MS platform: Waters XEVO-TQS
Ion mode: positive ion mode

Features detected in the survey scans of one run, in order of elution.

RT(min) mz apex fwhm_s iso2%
2.53 128.558 2.5e6 27 -
2.53 86.676 2.4e6 22 -
2.57 126.061 5.2e6 24 -
2.57 126.125 3.8e6 63 -
2.57 283.011 3.0e6 39 -
2.57 151.100 2.2e6 12 -
2.57 162.755 2.2e6 16 -
2.60 194.069 3.8e6 151 -
2.60 147.322 3.0e6 37 -
2.60 153.149 2.6e6 14 -
2.60 193.684 2.5e6 27 -
2.60 113.317 2.3e6 8 -
2.60 280.706 2.2e6 14 -
2.63 110.883 4.8e6 29 -
2.63 294.857 2.7e6 14 -
2.63 293.576 2.5e6 12 -
2.63 68.616 2.3e6 16 -
2.67 101.725 3.0e6 49 -
2.67 129.007 3.0e6 82 -
2.67 85.203 2.5e6 16 -
2.67 158.144 2.3e6 20 -
2.67 171.848 2.1e6 12 -
2.67 100.893 1.8e6 18 -
2.70 144.440 4.2e6 75 -
2.70 353.059 3.7e6 33 -
2.70 101.021 3.1e6 20 -
2.70 148.794 2.8e6 75 -
2.70 111.908 2.6e6 22 -
2.70 148.666 2.5e6 51 -
2.70 168.838 2.3e6 18 -
2.70 84.114 2.0e6 10 -
2.70 111.716 1.5e6 20 -
2.74 87.060 3.8e6 10 -
2.74 111.331 3.7e6 22 -
2.74 111.972 3.2e6 22 -
2.74 86.804 3.0e6 39 -
2.74 223.140 2.2e6 27 -
2.74 84.178 2.1e6 16 -
2.77 194.901 3.5e6 145 -
2.77 148.859 3.3e6 71 -
2.77 181.646 2.6e6 10 -
2.77 100.829 2.3e6 100 -
2.77 100.765 2.0e6 16 -
2.80 112.356 3.8e6 12 -
2.80 113.189 3.7e6 10 -
2.80 112.228 3.5e6 29 -
2.80 112.932 3.2e6 29 -
2.80 114.341 2.7e6 27 -
2.80 222.500 1.9e6 31 -
2.80 294.985 1.7e6 24 -
2.84 110.691 5.0e6 29 -
2.84 118.056 3.7e6 100 -
2.84 83.794 2.9e6 16 -
2.84 83.858 2.8e6 31 -
2.84 118.312 2.5e6 59 -
2.87 177.355 2.6e6 126 -
2.87 69.192 2.6e6 49 -
2.87 292.615 2.3e6 16 -
2.87 178.892 2.2e6 10 -
2.87 199.512 2.0e6 24 -
2.87 117.736 2.0e6 10 -
2.91 125.869 3.8e6 29 -
2.91 126.189 3.6e6 75 -
2.91 352.931 3.4e6 45 -
2.91 118.248 3.1e6 16 -
2.91 280.898 2.4e6 29 -
2.91 148.602 2.2e6 24 -
2.94 114.277 3.4e6 126 -
2.94 113.253 3.2e6 20 -
2.94 207.196 2.2e6 22 -
2.94 224.421 2.2e6 24 -
2.94 227.623 2.2e6 16 -
2.94 235.051 2.0e6 20 -
2.97 118.120 3.6e6 75 -
2.97 128.814 3.5e6 149 -
2.97 223.717 3.4e6 31 -
2.97 223.845 3.2e6 155 -
2.97 87.572 2.9e6 14 -
2.97 112.868 2.8e6 22 -
2.97 150.972 2.4e6 20 -
2.97 117.928 2.4e6 31 -
2.97 160.577 2.4e6 47 -
2.97 100.957 2.2e6 20 -
2.97 206.876 2.2e6 29 -
2.97 158.080 2.0e6 20 -
2.97 282.819 1.9e6 12 -
2.97 56.127 1.6e6 24 -
3.01 353.379 3.9e6 57 -
3.01 128.238 3.3e6 77 -
3.01 223.076 2.9e6 14 -
3.01 235.115 2.9e6 27 -
3.01 281.154 2.7e6 18 -
3.01 295.113 2.6e6 22 -
3.01 281.218 2.5e6 39 -
3.01 117.864 2.5e6 16 -
3.01 164.292 2.2e6 8 -
3.01 193.684 2.2e6 16 -
3.04 73.611 3.1e6 98 -
3.08 179.276 3.0e6 18 -
3.08 207.132 2.7e6 24 -
3.08 163.971 2.2e6 14 -
3.08 235.883 2.2e6 35 -
3.08 283.011 2.0e6 20 -
3.08 223.012 2.0e6 14 -
3.11 85.331 2.7e6 14 -
3.11 157.824 2.5e6 39 -
3.11 216.865 2.1e6 14 -
3.14 126.253 4.6e6 43 -
3.14 126.061 3.8e6 24 -
3.14 224.357 3.8e6 33 -
3.14 84.882 3.6e6 20 -
3.14 125.933 3.5e6 20 -
3.14 83.922 2.6e6 39 -
3.14 282.755 2.6e6 31 -
3.14 85.139 2.5e6 16 -
3.14 126.317 2.5e6 12 -
3.14 199.448 2.3e6 29 -
3.14 125.740 2.2e6 12 -
3.14 283.331 2.0e6 22 -
3.14 122.282 2.0e6 16 -
3.18 130.543 3.6e6 33 -
3.18 198.679 2.8e6 18 -
3.18 129.967 2.5e6 33 -
3.18 217.313 2.5e6 24 -
3.18 282.947 2.1e6 22 -
3.18 216.737 2.0e6 31 -
3.18 280.642 2.0e6 18 -
3.18 222.884 1.9e6 12 -
3.18 353.123 1.7e6 18 -
3.21 86.868 5.2e6 88 -
3.21 87.252 4.9e6 45 -
3.21 86.932 4.9e6 57 -
3.21 86.996 4.8e6 16 -
3.21 87.124 4.4e6 77 -
3.21 87.060 4.3e6 27 -
3.21 87.188 4.1e6 33 -
3.21 85.203 4.0e6 22 -
3.21 101.085 3.6e6 31 -
3.21 86.676 3.3e6 22 -
3.21 85.075 3.2e6 24 -
3.21 148.730 3.1e6 67 -
3.21 295.305 2.7e6 43 -
3.21 85.010 2.4e6 24 -
3.21 239.149 2.2e6 12 -
3.21 121.898 2.1e6 16 -
3.21 235.819 2.1e6 16 -
3.21 282.883 2.0e6 27 -
3.21 197.142 1.6e6 20 -
3.25 158.016 3.5e6 24 -
3.25 281.026 3.1e6 47 -
3.25 113.893 2.9e6 51 -
3.25 195.413 2.4e6 18 -
3.25 179.340 1.9e6 14 -
3.25 252.852 1.8e6 18 -
3.28 128.046 4.0e6 39 -
3.28 178.508 3.9e6 108 -
3.28 130.031 3.9e6 27 -
3.28 128.942 3.2e6 35 -
3.28 128.366 3.1e6 22 -
3.28 221.668 2.7e6 80 -
3.28 130.095 2.5e6 12 -
3.28 266.875 2.2e6 18 -
3.28 101.213 2.1e6 27 -
3.28 101.149 2.1e6 18 -
3.28 199.512 1.9e6 14 -
3.31 101.789 3.4e6 41 -
3.31 110.563 2.8e6 18 -
3.31 100.701 2.1e6 18 -
3.35 113.061 3.6e6 51 -
3.35 118.184 3.1e6 114 -
3.35 118.248 2.6e6 104 -
3.35 112.932 2.6e6 14 -
3.35 281.154 2.5e6 14 -
3.35 113.317 2.3e6 39 -
3.35 117.736 2.3e6 41 -
3.35 239.341 1.9e6 20 -
3.35 178.636 1.8e6 18 -
3.35 236.139 1.7e6 12 -
3.38 130.672 8.2e6 12 -
3.38 130.800 8.2e6 82 -
3.38 130.928 7.8e6 33 -
3.38 130.608 5.3e6 35 -
3.38 150.267 3.1e6 49 -
3.38 127.982 3.0e6 47 -
3.38 127.790 2.8e6 14 -
3.38 129.199 2.6e6 90 -
3.38 217.121 2.6e6 63 -
3.38 130.351 2.5e6 16 -
3.38 236.011 2.1e6 22 -
3.38 68.616 1.9e6 24 -
3.38 158.080 1.8e6 22 -
3.42 128.110 3.6e6 65 -
3.42 100.893 2.9e6 33 -
3.42 133.938 2.9e6 16 -
3.42 149.627 2.5e6 18 -
3.42 151.164 2.3e6 14 -
3.42 127.726 2.2e6 14 -
3.42 207.260 2.2e6 27 -
3.42 223.717 2.1e6 12 -
3.42 239.021 2.0e6 43 -
